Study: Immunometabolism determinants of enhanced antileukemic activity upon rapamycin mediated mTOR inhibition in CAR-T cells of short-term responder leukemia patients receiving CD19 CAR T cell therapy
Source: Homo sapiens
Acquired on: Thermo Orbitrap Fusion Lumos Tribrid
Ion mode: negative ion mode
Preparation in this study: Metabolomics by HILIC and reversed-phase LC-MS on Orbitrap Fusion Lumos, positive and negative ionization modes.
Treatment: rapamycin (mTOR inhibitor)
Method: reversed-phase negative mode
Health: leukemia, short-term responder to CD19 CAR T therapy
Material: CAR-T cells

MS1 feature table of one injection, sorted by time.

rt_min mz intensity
5.28 784.221 8.9e4
5.28 369.037 8.4e4
5.28 483.097 7.7e4
5.31 368.996 1.2e5
5.31 312.008 9.1e4
5.32 290.948 9.9e4
5.40 135.902 9.1e4
5.48 125.873 1.1e5
5.48 215.869 3.3e5
5.49 217.866 2.1e5
5.54 352.854 2.0e5
5.54 261.851 8.1e4
5.55 285.909 1.9e5
5.68 229.874 9.6e4
5.69 227.894 1.1e5
5.74 239.903 2.8e5
5.74 257.914 1.2e5
5.74 258.916 1.2e5
5.75 225.897 3.5e5
5.75 114.952 1.4e5
5.75 315.864 1.1e5
5.75 192.929 1.1e5
5.75 197.903 8.4e4
5.76 158.979 2.2e5
5.77 197.808 1.9e5
5.77 195.811 1.5e5
5.77 236.929 1.3e5
5.77 180.900 1.3e5
5.77 146.923 7.7e4
5.89 420.841 9.5e4
5.90 303.914 9.0e4
5.91 205.840 3.5e5
5.91 207.837 3.3e5
5.91 199.805 9.7e4
6.09 371.901 8.9e4
6.15 307.856 1.5e5
6.15 209.834 1.2e5
6.15 102.949 1.1e5
6.15 209.927 8.7e4
6.45 158.979 2.2e5
7.01 158.979 2.2e5
7.38 426.045 7.3e4
7.40 165.075 5.7e5
7.44 237.096 2.1e5
7.45 395.115 2.4e5
7.49 328.131 1.5e5
8.03 248.919 1.9e5
8.05 172.937 1.9e5
8.06 158.979 2.2e5
8.23 154.947 8.8e4
8.25 266.924 7.6e4
8.30 334.911 1.1e5
8.35 170.942 3.2e5
8.35 114.952 1.6e5
8.36 142.947 1.2e5
8.40 196.941 2.6e5
8.46 188.908 1.4e5
8.47 199.936 1.6e5
8.51 170.871 9.7e4
8.51 751.233 1.0e5
8.57 158.979 2.2e5
8.57 994.313 2.0e5
8.58 247.963 1.0e5
8.59 197.940 2.5e5
8.59 171.028 9.3e4
8.78 219.846 9.8e4
8.78 256.955 8.4e4
8.79 230.956 1.2e5
8.81 232.029 2.1e5
8.90 218.103 3.1e5
8.93 706.137 1.9e5
8.99 158.979 2.3e5
8.99 242.943 1.2e5
9.02 206.973 2.0e5
9.02 152.979 8.0e4
9.03 180.973 5.2e5
9.03 248.960 1.0e5
9.03 146.961 7.5e4
9.03 326.903 7.5e4
9.07 152.117 9.7e4
9.08 150.068 6.3e5
9.08 160.842 2.7e5
9.08 162.839 2.5e5
9.08 255.822 1.9e5
9.08 164.836 8.3e4
9.08 257.819 1.7e5
9.08 318.983 1.2e5
9.08 173.046 1.1e5
9.08 309.028 9.7e4
9.08 303.011 8.5e4
9.09 285.964 1.3e5
9.09 363.981 1.1e5
9.09 326.991 7.7e4
9.10 133.060 2.3e5
9.10 424.048 1.9e5
9.10 105.074 1.6e5
9.10 267.998 1.3e5
9.10 252.995 1.1e5
9.10 258.007 9.9e4
9.10 474.030 8.2e4
